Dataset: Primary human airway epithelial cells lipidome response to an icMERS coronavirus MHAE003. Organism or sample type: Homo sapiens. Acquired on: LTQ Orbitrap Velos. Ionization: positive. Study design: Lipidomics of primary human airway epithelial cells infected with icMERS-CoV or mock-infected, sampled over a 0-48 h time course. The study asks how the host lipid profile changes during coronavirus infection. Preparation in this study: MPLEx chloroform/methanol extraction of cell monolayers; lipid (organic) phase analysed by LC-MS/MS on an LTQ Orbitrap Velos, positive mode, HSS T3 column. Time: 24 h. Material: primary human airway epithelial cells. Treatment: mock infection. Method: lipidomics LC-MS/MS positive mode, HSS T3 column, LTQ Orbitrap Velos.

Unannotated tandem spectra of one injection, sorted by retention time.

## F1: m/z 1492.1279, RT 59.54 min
* [605.7441,100]
* [606.7577,91]
* [607.6515,3]
* [746.7651,70]
* [747.7972,53]
* [748.9182,2]
* [1352.4977,1]

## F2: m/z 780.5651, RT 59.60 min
* [390.4611,38]
* [392.3841,24]
* [416.9896,5]
* [639.8210,100]
* [663.7427,5]
* [665.6283,8]
* [737.8080,5]
* [746.0209,5]
* [763.0049,15]
* [763.8772,13]

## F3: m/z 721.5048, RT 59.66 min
* [184.1772,100]
* [532.8079,9]
* [535.0930,9]
* [577.7240,11]
* [580.7876,80]
* [598.6479,6]
* [663.0194,15]
* [664.1572,21]
* [664.7864,71]
* [665.7461,6]

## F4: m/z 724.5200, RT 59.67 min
* [364.4356,19]
* [583.8325,6]
* [608.6932,16]
* [663.7262,21]
* [664.7356,58]
* [665.7480,100]
* [667.7866,9]
* [668.7247,7]
* [681.6216,65]
* [706.7000,7]

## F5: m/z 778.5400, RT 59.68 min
* [184.1834,14]
* [389.4675,36]
* [390.4196,100]
* [392.4634,14]
* [418.4283,73]
* [637.7794,17]
* [663.6722,14]
* [720.7717,9]
* [734.8512,11]
* [760.8136,36]

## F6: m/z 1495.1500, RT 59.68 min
* [605.7775,56]
* [606.7776,100]
* [607.7741,71]
* [608.8545,26]
* [746.8165,27]
* [747.8016,51]
* [748.8135,56]
* [749.8510,25]
* [776.8966,1]
* [1354.4237,2]

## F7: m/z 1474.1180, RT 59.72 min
* [364.3622,5]
* [390.4347,5]
* [605.7264,100]
* [631.7999,5]
* [710.7850,3]
* [728.8167,44]
* [746.7290,52]
* [969.1295,8]
* [995.0446,4]
* [997.1808,4]

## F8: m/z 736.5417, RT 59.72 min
* [184.0732,80]
* [185.0768,18]
* [186.0780,7]
* [227.2002,6]
* [266.2839,100]
* [292.2997,62]
* [439.2011,5]
* [495.2675,17]
* [496.2724,7]
* [551.3234,9]

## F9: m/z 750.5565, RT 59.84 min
* [185.0679,12]
* [494.7720,5]
* [607.7806,52]
* [608.8529,21]
* [609.7936,100]
* [610.5336,6]
* [626.8625,13]
* [663.6863,47]
* [695.0464,5]
* [707.7732,71]

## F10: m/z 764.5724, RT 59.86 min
* [184.1064,100]
* [185.0510,35]
* [186.0796,17]
* [578.8562,7]
* [579.7782,47]
* [584.8239,16]
* [663.6447,20]
* [664.6707,22]
* [665.6292,52]
* [721.5973,20]

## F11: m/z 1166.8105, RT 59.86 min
* [310.2848,37]
* [605.1115,63]
* [680.8345,100]
* [807.0952,14]
* [842.9144,34]
* [1005.0792,39]
* [1022.4500,19]
* [1091.2960,60]
* [1124.0273,44]
* [1149.2061,22]

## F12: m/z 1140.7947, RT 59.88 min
* [443.6876,47]
* [655.0159,100]
* [687.1036,53]
* [816.1130,60]
* [817.1379,54]
* [961.1337,49]
* [978.8385,82]
* [1060.3763,43]
* [1099.1318,47]
* [1123.0808,76]
